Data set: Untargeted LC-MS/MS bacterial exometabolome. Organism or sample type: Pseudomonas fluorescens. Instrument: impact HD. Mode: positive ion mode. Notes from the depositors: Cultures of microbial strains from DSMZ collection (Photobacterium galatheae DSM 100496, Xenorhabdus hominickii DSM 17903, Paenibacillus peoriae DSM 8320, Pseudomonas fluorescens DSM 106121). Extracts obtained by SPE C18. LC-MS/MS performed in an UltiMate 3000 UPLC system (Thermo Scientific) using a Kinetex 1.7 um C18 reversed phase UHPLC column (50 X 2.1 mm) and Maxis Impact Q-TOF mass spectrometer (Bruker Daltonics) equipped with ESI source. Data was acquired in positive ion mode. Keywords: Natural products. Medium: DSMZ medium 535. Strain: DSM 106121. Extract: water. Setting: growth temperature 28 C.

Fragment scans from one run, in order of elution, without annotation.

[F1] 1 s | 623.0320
289.9261:4 331.9394:9 351.9458:7 393.9596:16 413.9672:12 415.9636:13 455.9789:16 457.9759:6 475.9877:21 477.9834:33 540.0032:89 541.0056:9 558.0134:31 623.0318:100

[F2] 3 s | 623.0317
331.9388:9 351.9469:8 353.9404:5 393.9607:18 413.9684:13 415.9635:12 455.9802:17 457.9768:5 475.9873:18 477.9839:37 540.0023:95 541.0050:9 558.0143:32 623.0317:100

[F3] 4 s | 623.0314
289.9256:4 331.9388:8 351.9474:5 393.9598:16 413.9665:11 415.9615:13 455.9799:16 457.9751:5 475.9874:19 477.9831:34 540.0020:85 541.0079:8 558.0131:28 623.0319:100

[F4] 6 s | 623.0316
331.9401:8 351.9468:7 353.9435:5 393.9605:17 413.9680:12 415.9643:12 455.9797:14 457.9761:5 475.9881:19 477.9835:32 540.0032:88 541.0041:9 558.0150:31 623.0327:100

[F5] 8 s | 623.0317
291.9223:4 331.9395:9 351.9466:7 393.9602:17 413.9673:13 415.9651:12 455.9791:16 457.9776:5 475.9880:18 477.9833:32 540.0027:87 541.0037:9 558.0137:29 623.0316:100

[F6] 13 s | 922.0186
96.8768:15 112.8544:100 114.8514:41 191.0477:20 203.0289:10 207.0253:27 214.0326:13 219.0062:10 220.0422:16 236.0178:15 365.0930:17 527.1566:20 689.2155:41 690.2115:10

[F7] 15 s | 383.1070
162.0186:100 164.0000:10 164.8982:14 177.0325:12 177.9952:12 180.8755:17 191.0493:17 193.9951:40 203.0268:78 204.0312:13 207.0239:20 209.9719:21 213.9828:12 249.0641:8

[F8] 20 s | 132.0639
69.0172:11 70.0134:19 84.0325:9 86.0488:100 87.0515:4

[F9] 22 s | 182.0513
91.0077:100 92.0114:5 95.0034:38 103.0112:4 105.0018:4 107.0063:18 109.0221:3 118.0250:7 119.0088:48 120.0114:3 123.0042:40 136.0385:60 137.0421:4 147.0091:8

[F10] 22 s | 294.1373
86.0489:11 86.9843:8 87.9920:10 111.9971:7 126.9999:6 128.0680:13 132.0639:9 143.0224:11 161.0355:22 212.1030:31 230.1152:100 231.1188:12 258.1133:40 276.1249:23

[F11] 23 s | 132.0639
69.0161:12 70.0138:3 73.0140:6 84.0359:3 86.0490:100 87.0513:11 132.0630:3

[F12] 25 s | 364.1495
70.0133:26 83.9962:14 110.0289:58 156.0432:100 157.0469:7 181.0674:81 182.0701:7 191.0536:9 209.0661:22 230.1152:9 235.0954:6 253.1094:7 281.1308:7 364.1504:35
